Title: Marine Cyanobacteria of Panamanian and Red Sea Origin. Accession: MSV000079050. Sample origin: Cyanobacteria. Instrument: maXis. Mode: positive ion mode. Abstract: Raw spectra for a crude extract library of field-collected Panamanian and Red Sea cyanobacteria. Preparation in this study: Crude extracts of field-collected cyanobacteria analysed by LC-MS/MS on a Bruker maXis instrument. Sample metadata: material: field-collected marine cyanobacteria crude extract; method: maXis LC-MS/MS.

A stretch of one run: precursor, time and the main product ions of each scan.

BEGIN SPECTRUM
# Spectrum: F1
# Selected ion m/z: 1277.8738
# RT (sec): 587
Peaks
mz 628.447 intens 11
mz 650.424 intens 999
mz 651.427 intens 395
mz 652.431 intens 124
mz 653.434 intens 24
mz 1277.865 intens 17
END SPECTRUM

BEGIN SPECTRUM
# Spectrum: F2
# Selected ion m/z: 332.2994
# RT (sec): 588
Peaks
mz 114.088 intens 242
mz 121.096 intens 100
mz 128.105 intens 149
mz 135.119 intens 121
mz 142.118 intens 183
mz 149.098 intens 100
mz 177.164 intens 165
mz 182.073 intens 124
mz 183.111 intens 170
mz 189.161 intens 118
mz 203.186 intens 165
mz 220.163 intens 206
mz 223.097 intens 116
mz 245.225 intens 118
mz 248.204 intens 252
mz 287.237 intens 330
mz 288.244 intens 113
mz 293.299 intens 155
mz 330.276 intens 116
mz 332.296 intens 999
END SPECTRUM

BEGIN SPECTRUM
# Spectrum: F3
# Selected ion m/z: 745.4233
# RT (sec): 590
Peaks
mz 136.067 intens 78
mz 157.100 intens 125
mz 160.089 intens 74
mz 173.135 intens 74
mz 390.314 intens 91
mz 391.258 intens 74
mz 415.776 intens 82
mz 418.803 intens 76
mz 419.291 intens 106
mz 421.163 intens 106
mz 427.796 intens 85
mz 431.326 intens 479
mz 432.324 intens 183
mz 433.311 intens 148
mz 517.281 intens 98
mz 701.423 intens 204
mz 702.435 intens 99
mz 727.408 intens 82
mz 741.424 intens 81
mz 743.481 intens 86
mz 743.587 intens 91
mz 745.414 intens 999
END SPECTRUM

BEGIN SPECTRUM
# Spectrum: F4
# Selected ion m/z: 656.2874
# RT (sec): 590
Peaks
mz 284.207 intens 47
mz 335.222 intens 57
mz 336.219 intens 76
mz 336.279 intens 50
mz 336.783 intens 30
mz 337.224 intens 51
mz 339.287 intens 999
mz 340.291 intens 365
mz 341.295 intens 27
mz 342.278 intens 32
mz 389.224 intens 38
mz 490.197 intens 309
mz 491.206 intens 151
mz 494.921 intens 33
mz 605.242 intens 37
mz 606.235 intens 33
mz 637.269 intens 99
mz 638.265 intens 57
mz 654.306 intens 35
mz 654.396 intens 30
mz 654.435 intens 36
mz 654.477 intens 33
END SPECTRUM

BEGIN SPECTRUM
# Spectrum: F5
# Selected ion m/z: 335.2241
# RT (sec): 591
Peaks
mz 48.029 intens 24
mz 131.002 intens 20
mz 223.092 intens 38
mz 281.210 intens 42
mz 295.696 intens 29
mz 314.026 intens 16
mz 316.720 intens 25
mz 317.308 intens 17
mz 327.769 intens 26
mz 333.149 intens 29
mz 333.291 intens 19
mz 335.219 intens 999
END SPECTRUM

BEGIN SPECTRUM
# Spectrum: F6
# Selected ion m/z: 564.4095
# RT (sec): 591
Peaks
mz 135.116 intens 14
mz 149.100 intens 13
mz 159.114 intens 14
mz 160.968 intens 15
mz 185.108 intens 13
mz 245.068 intens 17
mz 265.157 intens 13
mz 267.110 intens 13
mz 270.286 intens 22
mz 287.184 intens 15
mz 288.194 intens 571
mz 289.197 intens 79
mz 290.197 intens 27
mz 299.200 intens 18
mz 316.189 intens 179
mz 317.192 intens 17
mz 359.303 intens 14
mz 406.770 intens 13
mz 519.277 intens 16
mz 547.264 intens 16
mz 561.392 intens 20
mz 564.404 intens 999
END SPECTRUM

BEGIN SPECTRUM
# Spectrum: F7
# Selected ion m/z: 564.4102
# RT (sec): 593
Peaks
mz 155.090 intens 19
mz 161.089 intens 16
mz 166.102 intens 17
mz 184.102 intens 15
mz 211.116 intens 23
mz 211.151 intens 16
mz 251.149 intens 18
mz 288.192 intens 564
mz 289.195 intens 120
mz 309.141 intens 18
mz 316.187 intens 191
mz 317.195 intens 18
mz 318.193 intens 17
mz 337.265 intens 18
mz 337.663 intens 20
mz 403.303 intens 17
mz 503.205 intens 19
mz 509.336 intens 18
mz 547.232 intens 20
mz 561.389 intens 17
mz 562.381 intens 27
mz 564.402 intens 999
END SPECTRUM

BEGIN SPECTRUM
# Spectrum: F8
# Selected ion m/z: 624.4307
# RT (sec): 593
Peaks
mz 288.191 intens 999
mz 289.196 intens 178
mz 303.692 intens 120
mz 316.188 intens 566
mz 317.193 intens 113
mz 348.216 intens 428
mz 349.212 intens 154
mz 376.209 intens 360
mz 463.202 intens 105
mz 490.199 intens 119
mz 491.205 intens 319
mz 502.208 intens 113
mz 518.197 intens 105
mz 545.221 intens 120
mz 546.220 intens 195
mz 563.213 intens 132
mz 564.393 intens 195
mz 565.400 intens 103
mz 573.216 intens 235
mz 621.374 intens 119
mz 622.368 intens 314
mz 622.411 intens 138
END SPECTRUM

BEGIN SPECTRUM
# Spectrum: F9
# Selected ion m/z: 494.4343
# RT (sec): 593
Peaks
mz 111.113 intens 55
mz 112.993 intens 61
mz 139.085 intens 46
mz 156.137 intens 91
mz 166.090 intens 57
mz 178.128 intens 91
mz 187.136 intens 180
mz 196.139 intens 85
mz 205.144 intens 200
mz 224.157 intens 54
mz 334.738 intens 56
mz 336.278 intens 999
mz 336.677 intens 54
mz 336.781 intens 346
mz 337.284 intens 82
mz 339.297 intens 44
mz 355.251 intens 48
mz 356.788 intens 48
mz 369.246 intens 72
mz 463.696 intens 58
mz 476.305 intens 41
mz 491.359 intens 132
END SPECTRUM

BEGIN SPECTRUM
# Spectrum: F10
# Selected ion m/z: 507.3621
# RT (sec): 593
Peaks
mz 105.070 intens 156
mz 139.088 intens 75
mz 181.125 intens 82
mz 196.123 intens 56
mz 235.119 intens 71
mz 251.114 intens 71
mz 269.134 intens 71
mz 279.161 intens 76
mz 339.281 intens 89
mz 345.773 intens 73
mz 346.259 intens 92
mz 346.764 intens 88
mz 347.266 intens 70
mz 347.771 intens 114
mz 407.198 intens 57
mz 445.320 intens 98
mz 465.297 intens 83
mz 504.329 intens 460
mz 505.215 intens 59
mz 505.338 intens 320
mz 505.458 intens 71
mz 507.355 intens 999
END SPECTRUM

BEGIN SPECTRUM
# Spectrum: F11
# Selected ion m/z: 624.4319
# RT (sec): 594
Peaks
mz 111.077 intens 53
mz 188.107 intens 64
mz 232.169 intens 68
mz 288.193 intens 999
mz 289.196 intens 188
mz 299.196 intens 164
mz 316.188 intens 487
mz 317.193 intens 99
mz 348.214 intens 894
mz 349.219 intens 210
mz 376.211 intens 307
mz 377.215 intens 81
mz 397.272 intens 64
mz 545.206 intens 54
mz 546.218 intens 52
mz 564.403 intens 249
mz 565.405 intens 199
mz 574.208 intens 59
mz 590.391 intens 67
mz 621.371 intens 103
mz 622.370 intens 79
mz 622.424 intens 78
END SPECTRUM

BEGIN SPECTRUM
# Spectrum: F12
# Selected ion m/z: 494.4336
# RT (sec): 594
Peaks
mz 131.000 intens 126
mz 138.087 intens 78
mz 144.045 intens 79
mz 170.115 intens 103
mz 178.128 intens 113
mz 183.181 intens 77
mz 188.134 intens 135
mz 196.141 intens 269
mz 197.152 intens 84
mz 205.145 intens 101
mz 224.163 intens 79
mz 336.278 intens 999
mz 336.779 intens 936
mz 337.280 intens 356
mz 337.783 intens 123
mz 355.247 intens 108
mz 356.261 intens 94
mz 369.237 intens 209
mz 373.257 intens 133
mz 491.393 intens 149
mz 492.301 intens 159
mz 492.332 intens 101
END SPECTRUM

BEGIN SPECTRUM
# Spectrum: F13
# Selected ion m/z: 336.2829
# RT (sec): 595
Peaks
mz 98.978 intens 195
mz 107.086 intens 177
mz 112.991 intens 418
mz 128.148 intens 259
mz 131.002 intens 790
mz 149.015 intens 549
mz 150.106 intens 350
mz 178.132 intens 436
mz 187.134 intens 767
mz 196.142 intens 999
mz 205.143 intens 454
mz 207.141 intens 336
mz 265.873 intens 295
mz 281.215 intens 467
mz 299.231 intens 613
mz 299.299 intens 286
mz 317.242 intens 545
mz 317.306 intens 549
mz 318.232 intens 191
mz 319.120 intens 277
mz 319.237 intens 209
mz 325.246 intens 372
END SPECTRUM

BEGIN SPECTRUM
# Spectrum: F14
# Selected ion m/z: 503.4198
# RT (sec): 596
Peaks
mz 163.115 intens 280
mz 166.981 intens 267
mz 190.121 intens 283
mz 219.055 intens 302
mz 236.130 intens 530
mz 254.138 intens 472
mz 305.179 intens 247
mz 332.180 intens 414
mz 333.179 intens 270
mz 344.262 intens 353
mz 344.771 intens 241
mz 345.267 intens 787
mz 345.767 intens 999
mz 346.261 intens 825
mz 346.769 intens 292
mz 347.266 intens 328
mz 387.245 intens 235
mz 392.201 intens 620
mz 444.308 intens 633
mz 445.306 intens 244
mz 501.276 intens 283
mz 501.356 intens 523
END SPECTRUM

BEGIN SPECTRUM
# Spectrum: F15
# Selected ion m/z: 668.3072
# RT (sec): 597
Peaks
mz 311.152 intens 166
mz 336.275 intens 329
mz 339.288 intens 293
mz 345.264 intens 179
mz 350.279 intens 142
mz 350.781 intens 141
mz 351.286 intens 417
mz 353.268 intens 153
mz 354.278 intens 146
mz 502.222 intens 158
mz 503.237 intens 211
mz 513.232 intens 316
mz 530.231 intens 159
mz 531.239 intens 999
mz 532.245 intens 199
mz 533.247 intens 152
mz 589.276 intens 237
mz 622.375 intens 291
mz 623.376 intens 241
mz 649.300 intens 523
mz 650.288 intens 213
mz 651.298 intens 149
END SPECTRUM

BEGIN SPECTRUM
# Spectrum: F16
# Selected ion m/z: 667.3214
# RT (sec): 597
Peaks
mz 224.150 intens 111
mz 336.275 intens 178
mz 339.288 intens 201
mz 351.285 intens 360
mz 485.226 intens 127
mz 503.249 intens 148
mz 513.226 intens 282
mz 529.227 intens 131
mz 530.228 intens 139
mz 531.238 intens 515
mz 532.240 intens 299
mz 547.230 intens 168
mz 557.217 intens 115
mz 589.276 intens 272
mz 590.346 intens 132
mz 607.265 intens 113
mz 622.375 intens 211
mz 623.377 intens 158
mz 649.302 intens 324
mz 650.316 intens 140
mz 665.461 intens 112
mz 667.315 intens 999
END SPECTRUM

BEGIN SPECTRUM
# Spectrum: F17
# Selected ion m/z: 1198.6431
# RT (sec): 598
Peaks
mz 243.149 intens 71
mz 336.255 intens 66
mz 549.254 intens 86
mz 550.245 intens 111
mz 607.259 intens 58
mz 612.424 intens 66
mz 631.232 intens 60
mz 668.265 intens 81
mz 759.589 intens 66
mz 1153.610 intens 68
mz 1160.642 intens 45
mz 1196.630 intens 569
mz 1196.752 intens 52
mz 1198.628 intens 999
END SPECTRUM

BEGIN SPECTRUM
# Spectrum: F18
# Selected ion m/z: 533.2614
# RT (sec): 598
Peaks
mz 157.086 intens 70
mz 217.087 intens 73
mz 233.096 intens 106
mz 251.155 intens 84
mz 339.284 intens 95
mz 373.271 intens 75
mz 443.218 intens 76
mz 456.230 intens 92
mz 474.197 intens 76
mz 486.210 intens 88
mz 488.250 intens 72
mz 489.227 intens 82
mz 491.083 intens 72
mz 500.223 intens 131
mz 501.222 intens 123
mz 515.245 intens 354
mz 516.246 intens 166
mz 518.270 intens 88
mz 530.288 intens 75
mz 531.232 intens 76
mz 531.366 intens 159
mz 533.254 intens 999
END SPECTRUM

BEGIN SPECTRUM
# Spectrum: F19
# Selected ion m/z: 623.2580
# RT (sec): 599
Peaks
mz 133.099 intens 88
mz 205.094 intens 146
mz 288.194 intens 110
mz 316.191 intens 227
mz 339.287 intens 226
mz 348.206 intens 102
mz 463.218 intens 86
mz 490.202 intens 142
mz 491.201 intens 105
mz 501.242 intens 124
mz 502.201 intens 133
mz 503.212 intens 91
mz 517.207 intens 114
mz 530.203 intens 126
mz 545.220 intens 195
mz 549.234 intens 150
mz 561.251 intens 89
mz 573.220 intens 190
mz 574.220 intens 132
mz 620.374 intens 154
mz 621.391 intens 371
mz 623.250 intens 999
END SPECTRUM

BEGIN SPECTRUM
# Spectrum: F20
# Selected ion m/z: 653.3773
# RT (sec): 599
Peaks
mz 196.146 intens 16
mz 205.147 intens 25
mz 224.151 intens 12
mz 277.152 intens 12
mz 336.280 intens 179
mz 336.780 intens 67
mz 337.282 intens 20
mz 337.780 intens 16
mz 338.279 intens 19
mz 339.288 intens 999
mz 340.290 intens 177
mz 341.292 intens 27
mz 494.427 intens 49
mz 494.931 intens 35
mz 509.248 intens 12
mz 535.268 intens 11
mz 537.256 intens 14
mz 611.326 intens 48
mz 612.325 intens 18
mz 650.425 intens 16
mz 651.413 intens 19
mz 653.370 intens 109
END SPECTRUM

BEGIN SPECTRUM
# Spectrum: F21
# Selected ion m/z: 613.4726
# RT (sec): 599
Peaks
mz 126.056 intens 30
mz 150.089 intens 39
mz 160.096 intens 32
mz 161.096 intens 49
mz 167.107 intens 57
mz 203.141 intens 32
mz 204.097 intens 34
mz 339.282 intens 43
mz 392.222 intens 33
mz 408.312 intens 34
mz 431.362 intens 33
mz 478.221 intens 46
mz 532.241 intens 59
mz 551.243 intens 34
mz 569.278 intens 52
mz 599.439 intens 43
mz 610.020 intens 34
mz 610.307 intens 162
mz 610.367 intens 39
mz 611.305 intens 39
mz 611.412 intens 50
mz 613.467 intens 999
END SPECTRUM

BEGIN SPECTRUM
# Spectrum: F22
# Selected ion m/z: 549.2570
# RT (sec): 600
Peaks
mz 436.226 intens 22
mz 437.229 intens 11
mz 438.240 intens 36
mz 439.243 intens 14
mz 447.218 intens 11
mz 449.234 intens 16
mz 450.242 intens 11
mz 461.205 intens 12
mz 462.241 intens 15
mz 475.210 intens 22
mz 476.221 intens 15
mz 477.219 intens 15
mz 478.237 intens 11
mz 479.247 intens 14
mz 490.237 intens 14
mz 493.260 intens 19
mz 520.214 intens 51
mz 521.254 intens 133
mz 522.259 intens 40
mz 523.265 intens 12
mz 534.224 intens 17
mz 549.251 intens 999
END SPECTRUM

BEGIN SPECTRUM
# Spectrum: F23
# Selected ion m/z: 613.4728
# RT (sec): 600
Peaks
mz 111.046 intens 81
mz 172.967 intens 75
mz 205.094 intens 59
mz 220.098 intens 55
mz 242.094 intens 55
mz 251.178 intens 67
mz 284.266 intens 74
mz 296.299 intens 60
mz 336.263 intens 75
mz 347.226 intens 54
mz 397.247 intens 57
mz 443.325 intens 58
mz 512.308 intens 97
mz 550.243 intens 77
mz 568.272 intens 60
mz 599.411 intens 53
mz 600.018 intens 70
mz 610.308 intens 115
mz 610.398 intens 64
mz 611.312 intens 79
mz 611.357 intens 82
mz 613.465 intens 999
END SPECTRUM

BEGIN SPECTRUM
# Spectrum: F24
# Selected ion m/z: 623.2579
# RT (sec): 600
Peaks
mz 202.177 intens 70
mz 294.150 intens 75
mz 339.289 intens 76
mz 490.198 intens 156
mz 502.207 intens 97
mz 502.243 intens 95
mz 517.186 intens 81
mz 518.228 intens 70
mz 521.246 intens 76
mz 530.190 intens 80
mz 545.214 intens 194
mz 563.282 intens 91
mz 563.349 intens 137
mz 564.351 intens 157
mz 573.213 intens 126
mz 574.218 intens 72
mz 581.261 intens 68
mz 605.233 intens 70
mz 620.392 intens 93
mz 621.390 intens 386
mz 621.459 intens 165
mz 623.252 intens 999
END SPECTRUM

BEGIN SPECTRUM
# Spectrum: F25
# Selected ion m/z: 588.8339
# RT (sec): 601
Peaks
mz 116.071 intens 244
mz 140.068 intens 330
mz 142.083 intens 192
mz 183.113 intens 197
mz 195.140 intens 232
mz 210.152 intens 206
mz 221.098 intens 237
mz 221.165 intens 183
mz 227.140 intens 330
mz 280.155 intens 202
mz 289.217 intens 183
mz 296.196 intens 197
mz 333.203 intens 185
mz 340.223 intens 861
mz 422.155 intens 230
mz 466.743 intens 216
mz 478.229 intens 209
mz 528.322 intens 187
mz 530.343 intens 211
mz 531.234 intens 183
mz 586.397 intens 282
mz 588.830 intens 999
END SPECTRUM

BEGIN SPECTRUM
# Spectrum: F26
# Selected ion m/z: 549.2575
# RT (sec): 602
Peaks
mz 420.224 intens 11
mz 436.226 intens 22
mz 438.239 intens 13
mz 448.224 intens 12
mz 449.239 intens 10
mz 462.239 intens 16
mz 475.213 intens 14
mz 476.219 intens 22
mz 477.224 intens 17
mz 477.263 intens 16
mz 478.237 intens 16
mz 479.244 intens 20
mz 490.235 intens 10
mz 493.255 intens 22
mz 494.264 intens 12
mz 520.211 intens 55
mz 521.254 intens 196
mz 522.257 intens 65
mz 523.259 intens 10
mz 531.239 intens 9
mz 534.225 intens 12
mz 549.249 intens 999
END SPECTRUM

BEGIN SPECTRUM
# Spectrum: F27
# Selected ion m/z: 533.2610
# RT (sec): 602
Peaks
mz 103.053 intens 38
mz 213.077 intens 49
mz 235.110 intens 36
mz 370.980 intens 54
mz 459.262 intens 53
mz 472.366 intens 44
mz 474.324 intens 40
mz 487.253 intens 37
mz 488.226 intens 46
mz 500.225 intens 95
mz 501.225 intens 58
mz 506.279 intens 53
mz 515.245 intens 586
mz 516.247 intens 119
mz 517.250 intens 46
mz 517.349 intens 38
mz 518.236 intens 82
mz 519.226 intens 54
mz 524.246 intens 121
mz 524.748 intens 40
mz 531.238 intens 189
mz 533.255 intens 999
END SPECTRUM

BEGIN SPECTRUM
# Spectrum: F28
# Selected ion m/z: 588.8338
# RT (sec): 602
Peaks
mz 100.111 intens 677
mz 112.076 intens 500
mz 116.070 intens 443
mz 119.883 intens 483
mz 140.078 intens 467
mz 142.045 intens 451
mz 142.081 intens 411
mz 172.116 intens 491
mz 183.113 intens 878
mz 199.151 intens 548
mz 319.127 intens 500
mz 333.204 intens 725
mz 340.222 intens 999
mz 365.192 intens 532
mz 416.200 intens 467
mz 416.282 intens 523
mz 422.264 intens 588
mz 550.398 intens 540
mz 567.402 intens 435
mz 572.810 intens 636
mz 585.410 intens 950
mz 586.401 intens 685
END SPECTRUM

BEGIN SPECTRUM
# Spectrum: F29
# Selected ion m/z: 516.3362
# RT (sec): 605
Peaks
mz 157.096 intens 337
mz 174.133 intens 449
mz 202.122 intens 999
mz 203.124 intens 269
mz 205.100 intens 348
mz 217.096 intens 320
mz 217.131 intens 376
mz 248.128 intens 814
mz 261.113 intens 460
mz 262.151 intens 477
mz 266.137 intens 230
mz 275.145 intens 488
mz 335.281 intens 309
mz 373.221 intens 314
mz 404.200 intens 573
mz 507.359 intens 353
mz 514.356 intens 387
END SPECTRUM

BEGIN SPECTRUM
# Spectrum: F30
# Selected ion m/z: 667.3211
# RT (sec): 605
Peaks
mz 252.121 intens 215
mz 365.295 intens 233
mz 394.224 intens 384
mz 489.231 intens 307
mz 517.220 intens 201
mz 529.243 intens 204
mz 531.242 intens 265
mz 547.230 intens 527
mz 548.238 intens 329
mz 557.208 intens 199
mz 562.301 intens 278
mz 589.276 intens 700
mz 590.276 intens 376
mz 599.260 intens 297
mz 617.274 intens 294
mz 631.289 intens 390
mz 649.303 intens 999
mz 650.308 intens 504
mz 664.438 intens 334
mz 665.295 intens 276
mz 665.344 intens 199
mz 665.448 intens 411
END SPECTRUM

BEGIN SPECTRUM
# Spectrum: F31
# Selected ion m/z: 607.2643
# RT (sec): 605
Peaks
mz 460.209 intens 62
mz 473.200 intens 95
mz 475.214 intens 250
mz 476.221 intens 138
mz 478.228 intens 63
mz 489.231 intens 64
mz 502.231 intens 70
mz 521.254 intens 102
mz 547.232 intens 196
mz 548.244 intens 125
mz 549.253 intens 89
mz 551.261 intens 65
mz 565.244 intens 107
mz 566.247 intens 63
mz 567.261 intens 107
mz 568.270 intens 79
mz 578.224 intens 64
mz 591.290 intens 94
mz 604.414 intens 87
mz 605.416 intens 69
mz 605.463 intens 64
mz 607.256 intens 999
END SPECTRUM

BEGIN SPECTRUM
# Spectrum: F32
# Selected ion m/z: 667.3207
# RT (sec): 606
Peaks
mz 489.227 intens 321
mz 490.228 intens 266
mz 502.190 intens 186
mz 520.245 intens 264
mz 531.234 intens 203
mz 547.234 intens 758
mz 548.240 intens 285
mz 563.256 intens 268
mz 575.229 intens 426
mz 579.249 intens 262
mz 589.279 intens 834
mz 590.279 intens 524
mz 591.286 intens 217
mz 617.278 intens 217
mz 625.263 intens 194
mz 649.304 intens 999
mz 650.306 intens 473
mz 651.310 intens 196
mz 664.315 intens 215
mz 664.437 intens 441
mz 665.328 intens 266
mz 665.443 intens 484
END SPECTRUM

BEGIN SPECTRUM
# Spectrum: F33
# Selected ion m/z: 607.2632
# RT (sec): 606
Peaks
mz 107.083 intens 309
mz 209.133 intens 328
mz 227.125 intens 298
mz 331.191 intens 306
mz 475.214 intens 727
mz 476.215 intens 410
mz 477.225 intens 477
mz 501.227 intens 302
mz 505.224 intens 309
mz 507.238 intens 447
mz 519.242 intens 302
mz 521.245 intens 321
mz 536.241 intens 309
mz 547.236 intens 738
mz 548.242 intens 999
mz 549.239 intens 294
mz 550.247 intens 347
mz 565.240 intens 510
mz 566.246 intens 317
mz 567.265 intens 369
mz 604.362 intens 481
mz 605.417 intens 418
END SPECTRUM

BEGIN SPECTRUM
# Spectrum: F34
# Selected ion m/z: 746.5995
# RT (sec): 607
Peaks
mz 98.060 intens 47
mz 126.055 intens 35
mz 148.037 intens 293
mz 149.041 intens 58
mz 247.066 intens 37
mz 339.142 intens 36
mz 347.216 intens 64
mz 362.309 intens 36
mz 365.304 intens 999
mz 366.305 intens 243
mz 367.308 intens 36
mz 404.278 intens 938
mz 405.235 intens 58
mz 405.281 intens 417
mz 406.292 intens 45
mz 407.315 intens 38
mz 463.211 intens 51
mz 557.346 intens 38
mz 577.481 intens 38
mz 637.504 intens 45
mz 683.409 intens 64
mz 727.405 intens 35
END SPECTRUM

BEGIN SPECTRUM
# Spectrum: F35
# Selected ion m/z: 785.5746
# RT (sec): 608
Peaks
mz 98.061 intens 47
mz 126.055 intens 57
mz 148.036 intens 414
mz 149.039 intens 23
mz 166.039 intens 27
mz 221.171 intens 25
mz 250.180 intens 39
mz 266.170 intens 23
mz 291.100 intens 23
mz 365.298 intens 27
mz 404.277 intens 999
mz 405.280 intens 257
mz 405.731 intens 28
mz 408.308 intens 45
mz 428.224 intens 23
mz 430.285 intens 27
mz 445.308 intens 24
mz 447.318 intens 45
mz 782.436 intens 23
mz 782.538 intens 22
mz 783.430 intens 30
mz 783.493 intens 44
END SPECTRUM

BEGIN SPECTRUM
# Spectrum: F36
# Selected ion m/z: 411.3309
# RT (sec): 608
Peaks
mz 121.101 intens 234
mz 126.053 intens 157
mz 131.086 intens 206
mz 149.131 intens 275
mz 154.045 intens 193
mz 155.088 intens 223
mz 157.066 intens 176
mz 158.004 intens 173
mz 158.083 intens 179
mz 173.095 intens 999
mz 174.098 intens 248
mz 185.132 intens 184
mz 187.114 intens 388
mz 191.104 intens 685
mz 192.111 intens 305
mz 222.111 intens 330
mz 227.140 intens 220
mz 250.139 intens 162
mz 315.238 intens 176
mz 393.313 intens 410
mz 395.332 intens 338
mz 409.318 intens 281
END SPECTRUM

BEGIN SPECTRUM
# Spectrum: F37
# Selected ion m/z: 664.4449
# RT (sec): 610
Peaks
mz 489.225 intens 254
mz 501.222 intens 122
mz 502.208 intens 137
mz 520.247 intens 109
mz 529.219 intens 175
mz 531.239 intens 140
mz 545.220 intens 162
mz 547.232 intens 466
mz 548.236 intens 212
mz 562.298 intens 120
mz 575.230 intens 454
mz 579.251 intens 109
mz 589.277 intens 582
mz 590.284 intens 265
mz 599.258 intens 123
mz 607.255 intens 344
mz 617.274 intens 206
mz 625.257 intens 108
mz 631.290 intens 229
mz 649.304 intens 999
mz 650.307 intens 297
mz 664.439 intens 351
END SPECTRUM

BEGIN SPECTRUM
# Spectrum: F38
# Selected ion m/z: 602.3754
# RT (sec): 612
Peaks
mz 98.060 intens 338
mz 109.100 intens 768
mz 135.077 intens 411
mz 201.128 intens 815
mz 228.138 intens 628
mz 246.150 intens 999
mz 247.154 intens 433
mz 256.132 intens 551
mz 274.142 intens 393
mz 274.170 intens 573
mz 275.144 intens 437
mz 292.154 intens 734
mz 293.161 intens 415
mz 370.197 intens 584
mz 417.237 intens 367
mz 430.219 intens 543
mz 431.223 intens 430
mz 475.214 intens 573
mz 542.354 intens 654
mz 547.230 intens 698
mz 599.414 intens 496
mz 600.405 intens 341
END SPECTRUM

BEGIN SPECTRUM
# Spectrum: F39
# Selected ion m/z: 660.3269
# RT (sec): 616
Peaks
mz 133.097 intens 23
mz 159.117 intens 22
mz 161.093 intens 20
mz 171.114 intens 20
mz 433.240 intens 53
mz 434.241 intens 24
mz 447.217 intens 75
mz 448.218 intens 40
mz 461.233 intens 201
mz 462.237 intens 102
mz 463.243 intens 38
mz 517.257 intens 59
mz 519.231 intens 34
mz 521.251 intens 26
mz 534.262 intens 929
mz 535.269 intens 999
mz 536.273 intens 442
mz 537.275 intens 87
mz 538.284 intens 23
mz 539.260 intens 30
mz 658.427 intens 24
mz 660.317 intens 634
END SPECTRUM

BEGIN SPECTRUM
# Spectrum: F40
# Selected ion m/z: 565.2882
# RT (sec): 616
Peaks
mz 175.154 intens 64
mz 201.163 intens 49
mz 204.101 intens 74
mz 288.196 intens 43
mz 307.197 intens 50
mz 317.208 intens 51
mz 340.322 intens 50
mz 433.209 intens 59
mz 448.222 intens 59
mz 451.250 intens 55
mz 460.219 intens 71
mz 461.229 intens 124
mz 505.604 intens 56
mz 519.274 intens 56
mz 533.259 intens 65
mz 537.291 intens 76
mz 547.274 intens 337
mz 548.273 intens 202
mz 562.406 intens 55
mz 563.376 intens 112
mz 563.412 intens 44
mz 565.281 intens 999
END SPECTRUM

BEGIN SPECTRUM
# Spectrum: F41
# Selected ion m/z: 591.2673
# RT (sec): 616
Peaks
mz 126.056 intens 89
mz 185.134 intens 93
mz 224.108 intens 76
mz 237.231 intens 61
mz 267.099 intens 66
mz 282.142 intens 63
mz 422.722 intens 64
mz 447.250 intens 65
mz 458.202 intens 60
mz 472.224 intens 57
mz 474.228 intens 66
mz 476.221 intens 63
mz 531.231 intens 124
mz 532.244 intens 67
mz 533.243 intens 106
mz 534.260 intens 63
mz 551.264 intens 76
mz 576.234 intens 68
mz 588.217 intens 61
mz 588.444 intens 62
mz 589.389 intens 135
mz 591.259 intens 999
END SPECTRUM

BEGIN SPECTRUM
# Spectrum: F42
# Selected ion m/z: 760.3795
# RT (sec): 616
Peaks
mz 184.079 intens 122
mz 430.288 intens 217
mz 431.296 intens 193
mz 492.205 intens 124
mz 537.246 intens 143
mz 538.253 intens 126
mz 592.313 intens 170
mz 593.302 intens 146
mz 596.265 intens 213
mz 597.268 intens 145
mz 640.289 intens 170
mz 682.339 intens 382
mz 683.333 intens 235
mz 700.322 intens 150
mz 710.325 intens 204
mz 711.345 intens 142
mz 718.337 intens 139
mz 720.334 intens 120
mz 742.361 intens 197
mz 757.523 intens 111
mz 758.530 intens 126
mz 760.374 intens 999
END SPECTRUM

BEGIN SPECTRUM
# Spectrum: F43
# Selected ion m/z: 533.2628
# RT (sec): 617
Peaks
mz 433.203 intens 35
mz 434.245 intens 54
mz 435.254 intens 112
mz 436.259 intens 35
mz 447.218 intens 130
mz 448.220 intens 35
mz 460.225 intens 23
mz 461.235 intens 35
mz 461.268 intens 76
mz 462.270 intens 20
mz 463.282 intens 29
mz 474.241 intens 86
mz 475.243 intens 29
mz 505.260 intens 70
mz 506.235 intens 47
mz 507.275 intens 190
mz 508.279 intens 57
mz 515.245 intens 101
mz 516.247 intens 35
mz 517.255 intens 23
mz 518.230 intens 21
mz 533.256 intens 999
END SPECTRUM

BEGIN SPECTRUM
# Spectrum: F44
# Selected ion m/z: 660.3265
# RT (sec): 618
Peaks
mz 366.194 intens 41
mz 377.273 intens 33
mz 433.236 intens 31
mz 434.242 intens 26
mz 447.218 intens 52
mz 461.232 intens 216
mz 462.235 intens 109
mz 463.241 intens 38
mz 506.242 intens 36
mz 507.270 intens 51
mz 517.259 intens 25
mz 518.262 intens 25
mz 534.261 intens 834
mz 535.269 intens 999
mz 536.272 intens 386
mz 537.277 intens 34
mz 539.268 intens 55
mz 583.243 intens 25
mz 657.198 intens 36
mz 658.209 intens 36
mz 658.439 intens 32
mz 660.318 intens 913
END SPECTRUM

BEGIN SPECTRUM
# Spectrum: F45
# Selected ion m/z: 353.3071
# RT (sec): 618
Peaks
mz 95.094 intens 524
mz 97.100 intens 494
mz 109.100 intens 999
mz 293.729 intens 572
mz 317.663 intens 592
mz 321.294 intens 446
mz 351.195 intens 407
mz 351.297 intens 368
END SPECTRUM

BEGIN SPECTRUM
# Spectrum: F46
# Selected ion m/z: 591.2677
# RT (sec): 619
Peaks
mz 126.063 intens 50
mz 235.133 intens 54
mz 263.128 intens 41
mz 306.279 intens 46
mz 310.309 intens 49
mz 431.221 intens 38
mz 473.230 intens 43
mz 477.223 intens 46
mz 487.247 intens 82
mz 489.221 intens 37
mz 503.201 intens 55
mz 503.234 intens 39
mz 523.295 intens 37
mz 531.237 intens 143
mz 532.241 intens 59
mz 547.279 intens 42
mz 551.265 intens 102
mz 552.267 intens 77
mz 562.218 intens 47
mz 588.402 intens 38
mz 589.449 intens 55
mz 591.260 intens 999
END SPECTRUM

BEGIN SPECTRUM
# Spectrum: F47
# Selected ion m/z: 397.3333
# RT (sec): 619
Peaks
mz 126.060 intens 211
mz 144.068 intens 480
mz 156.082 intens 202
mz 177.089 intens 226
mz 363.309 intens 360
mz 395.309 intens 999
END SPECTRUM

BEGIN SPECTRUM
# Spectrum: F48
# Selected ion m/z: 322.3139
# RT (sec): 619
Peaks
mz 112.072 intens 50
mz 126.089 intens 55
mz 139.109 intens 70
mz 265.244 intens 93
mz 284.294 intens 439
mz 322.310 intens 999
END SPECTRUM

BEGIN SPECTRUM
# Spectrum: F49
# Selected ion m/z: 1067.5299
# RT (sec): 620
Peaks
mz 342.165 intens 41
mz 351.193 intens 43
mz 431.024 intens 41
mz 533.251 intens 999
mz 534.257 intens 439
mz 535.269 intens 932
mz 536.274 intens 431
mz 536.358 intens 53
mz 537.278 intens 78
mz 565.276 intens 41
mz 575.377 intens 69
mz 577.275 intens 62
mz 603.401 intens 59
mz 607.379 intens 63
mz 613.337 intens 60
mz 642.410 intens 53
mz 659.412 intens 42
mz 661.444 intens 41
mz 665.371 intens 58
mz 735.326 intens 45
mz 735.367 intens 43
mz 1065.676 intens 74
END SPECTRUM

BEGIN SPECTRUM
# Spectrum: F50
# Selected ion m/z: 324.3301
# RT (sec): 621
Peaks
mz 280.268 intens 54
mz 284.293 intens 999
mz 285.299 intens 296
mz 322.311 intens 362
END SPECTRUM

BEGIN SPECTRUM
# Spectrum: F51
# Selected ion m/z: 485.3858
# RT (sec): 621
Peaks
mz 124.036 intens 69
mz 139.089 intens 59
mz 140.090 intens 69
mz 172.075 intens 178
mz 173.077 intens 76
mz 186.059 intens 211
mz 229.092 intens 130
mz 245.133 intens 68
mz 247.105 intens 49
mz 250.156 intens 53
mz 285.177 intens 52
mz 343.279 intens 83
mz 367.236 intens 108
mz 447.316 intens 51
mz 482.395 intens 59
mz 483.339 intens 77
mz 485.383 intens 999
END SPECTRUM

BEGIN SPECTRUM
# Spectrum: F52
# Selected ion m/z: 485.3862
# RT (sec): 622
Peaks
mz 105.068 intens 131
mz 121.101 intens 71
mz 139.086 intens 171
mz 142.050 intens 114
mz 144.082 intens 99
mz 148.075 intens 69
mz 157.076 intens 70
mz 172.075 intens 139
mz 178.089 intens 81
mz 186.060 intens 117
mz 199.073 intens 81
mz 228.113 intens 79
mz 229.096 intens 80
mz 269.227 intens 81
mz 320.165 intens 75
mz 386.240 intens 125
mz 396.313 intens 120
mz 445.094 intens 76
mz 447.325 intens 88
mz 467.229 intens 69
mz 483.354 intens 74
mz 485.383 intens 999
END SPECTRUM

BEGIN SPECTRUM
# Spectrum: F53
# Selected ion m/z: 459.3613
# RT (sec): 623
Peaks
mz 98.025 intens 333
mz 110.055 intens 394
mz 126.054 intens 385
mz 140.068 intens 815
mz 147.117 intens 614
mz 175.082 intens 543
mz 190.082 intens 631
mz 233.087 intens 491
mz 271.265 intens 385
mz 331.194 intens 500
mz 358.793 intens 526
mz 434.323 intens 631
mz 440.364 intens 359
mz 456.353 intens 999
mz 457.336 intens 552
mz 457.384 intens 789
END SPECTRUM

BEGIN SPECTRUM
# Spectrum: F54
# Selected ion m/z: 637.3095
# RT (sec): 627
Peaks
mz 109.096 intens 139
mz 165.053 intens 85
mz 189.164 intens 107
mz 228.121 intens 85
mz 353.302 intens 367
mz 354.302 intens 119
mz 412.344 intens 85
mz 462.232 intens 107
mz 477.230 intens 143
mz 549.249 intens 101
mz 550.269 intens 139
mz 551.264 intens 999
mz 552.266 intens 373
mz 553.262 intens 169
mz 563.383 intens 94
mz 579.374 intens 107
mz 619.295 intens 120
mz 634.423 intens 129
mz 635.306 intens 150
mz 635.376 intens 163
mz 635.432 intens 175
mz 637.300 intens 981
END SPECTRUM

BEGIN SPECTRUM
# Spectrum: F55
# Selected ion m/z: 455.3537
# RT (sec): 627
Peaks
mz 139.037 intens 280
mz 242.145 intens 290
mz 242.179 intens 280
mz 346.051 intens 280
mz 353.304 intens 290
mz 417.312 intens 251
mz 435.214 intens 241
mz 437.346 intens 323
mz 453.228 intens 328
mz 453.318 intens 362
mz 453.400 intens 343
mz 455.350 intens 999
END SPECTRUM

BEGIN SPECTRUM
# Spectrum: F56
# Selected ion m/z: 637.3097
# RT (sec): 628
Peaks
mz 306.274 intens 188
mz 353.306 intens 821
mz 354.302 intens 90
mz 354.309 intens 143
mz 460.229 intens 118
mz 462.208 intens 92
mz 477.253 intens 89
mz 487.268 intens 115
mz 515.255 intens 80
mz 515.337 intens 108
mz 522.222 intens 160
mz 531.248 intens 125
mz 533.253 intens 83
mz 549.245 intens 76
mz 550.260 intens 95
mz 551.263 intens 948
mz 552.269 intens 342
mz 553.273 intens 73
mz 633.406 intens 77
mz 635.379 intens 202
mz 635.428 intens 113
mz 637.301 intens 999
END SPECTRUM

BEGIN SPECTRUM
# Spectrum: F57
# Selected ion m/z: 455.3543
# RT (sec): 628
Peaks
mz 95.085 intens 215
mz 108.904 intens 202
mz 122.060 intens 168
mz 126.053 intens 293
mz 138.081 intens 336
mz 139.036 intens 158
mz 148.035 intens 313
mz 170.119 intens 239
mz 191.189 intens 135
mz 233.087 intens 219
mz 277.069 intens 205
mz 298.163 intens 202
mz 353.310 intens 158
mz 354.304 intens 246
mz 413.283 intens 151
mz 417.297 intens 282
mz 421.366 intens 131
mz 437.340 intens 269
mz 447.150 intens 215
mz 453.230 intens 215
mz 453.329 intens 198
mz 455.348 intens 999
END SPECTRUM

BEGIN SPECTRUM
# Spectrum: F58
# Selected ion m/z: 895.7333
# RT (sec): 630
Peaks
mz 145.097 intens 75
mz 175.150 intens 68
mz 191.139 intens 45
mz 206.087 intens 42
mz 284.292 intens 55
mz 289.144 intens 44
mz 297.223 intens 47
mz 322.093 intens 61
mz 334.085 intens 73
mz 338.740 intens 49
mz 365.295 intens 35
mz 459.356 intens 999
mz 460.360 intens 380
mz 462.261 intens 36
mz 499.350 intens 53
mz 533.260 intens 139
mz 600.214 intens 38
mz 620.352 intens 41
mz 734.364 intens 40
mz 863.612 intens 40
mz 892.521 intens 42
mz 893.341 intens 68
END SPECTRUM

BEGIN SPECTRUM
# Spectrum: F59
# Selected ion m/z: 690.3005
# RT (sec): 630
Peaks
mz 151.112 intens 68
mz 154.084 intens 68
mz 359.280 intens 110
mz 362.302 intens 75
mz 365.298 intens 128
mz 477.242 intens 68
mz 491.208 intens 854
mz 492.210 intens 270
mz 493.212 intens 96
mz 502.241 intens 95
mz 504.254 intens 105
mz 537.246 intens 129
mz 550.248 intens 68
mz 564.237 intens 999
mz 565.239 intens 492
mz 566.244 intens 159
mz 567.250 intens 71
mz 672.374 intens 112
mz 686.467 intens 96
mz 687.319 intens 136
mz 688.284 intens 117
mz 688.470 intens 84
END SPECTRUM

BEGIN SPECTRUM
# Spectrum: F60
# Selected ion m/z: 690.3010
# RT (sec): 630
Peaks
mz 98.060 intens 147
mz 110.060 intens 51
mz 191.112 intens 82
mz 284.294 intens 74
mz 365.303 intens 203
mz 446.260 intens 75
mz 447.224 intens 67
mz 491.208 intens 999
mz 492.210 intens 301
mz 493.215 intens 97
mz 503.239 intens 111
mz 504.224 intens 61
mz 505.332 intens 51
mz 524.241 intens 64
mz 536.239 intens 90
mz 537.240 intens 50
mz 564.237 intens 881
mz 565.241 intens 431
mz 566.247 intens 128
mz 687.275 intens 54
mz 687.467 intens 55
mz 688.424 intens 53
END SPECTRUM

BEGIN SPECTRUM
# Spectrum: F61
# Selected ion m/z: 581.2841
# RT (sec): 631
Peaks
mz 135.115 intens 123
mz 157.096 intens 75
mz 171.115 intens 90
mz 197.136 intens 73
mz 223.124 intens 73
mz 275.140 intens 100
mz 275.204 intens 80
mz 385.215 intens 81
mz 409.199 intens 118
mz 424.233 intens 79
mz 438.201 intens 171
mz 439.203 intens 106
mz 450.235 intens 93
mz 464.218 intens 73
mz 466.237 intens 111
mz 467.233 intens 108
mz 468.250 intens 77
mz 539.265 intens 70
mz 549.254 intens 75
mz 563.259 intens 86
mz 579.255 intens 104
mz 581.278 intens 999
END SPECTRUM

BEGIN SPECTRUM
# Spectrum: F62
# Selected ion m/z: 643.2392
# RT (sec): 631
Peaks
mz 109.101 intens 108
mz 310.313 intens 173
mz 503.239 intens 127
mz 506.240 intens 86
mz 519.203 intens 83
mz 520.161 intens 108
mz 520.198 intens 124
mz 521.243 intens 88
mz 532.299 intens 81
mz 533.186 intens 100
mz 537.211 intens 90
mz 565.225 intens 100
mz 594.205 intens 124
mz 612.210 intens 82
mz 623.439 intens 93
mz 625.221 intens 102
mz 639.309 intens 92
mz 640.328 intens 216
mz 640.430 intens 95
mz 641.306 intens 171
mz 641.431 intens 127
mz 643.231 intens 999
END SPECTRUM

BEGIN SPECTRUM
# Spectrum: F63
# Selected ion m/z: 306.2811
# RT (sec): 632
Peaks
mz 114.095 intens 48
mz 202.896 intens 51
mz 205.100 intens 34
mz 212.237 intens 76
mz 304.301 intens 145
mz 306.279 intens 999
END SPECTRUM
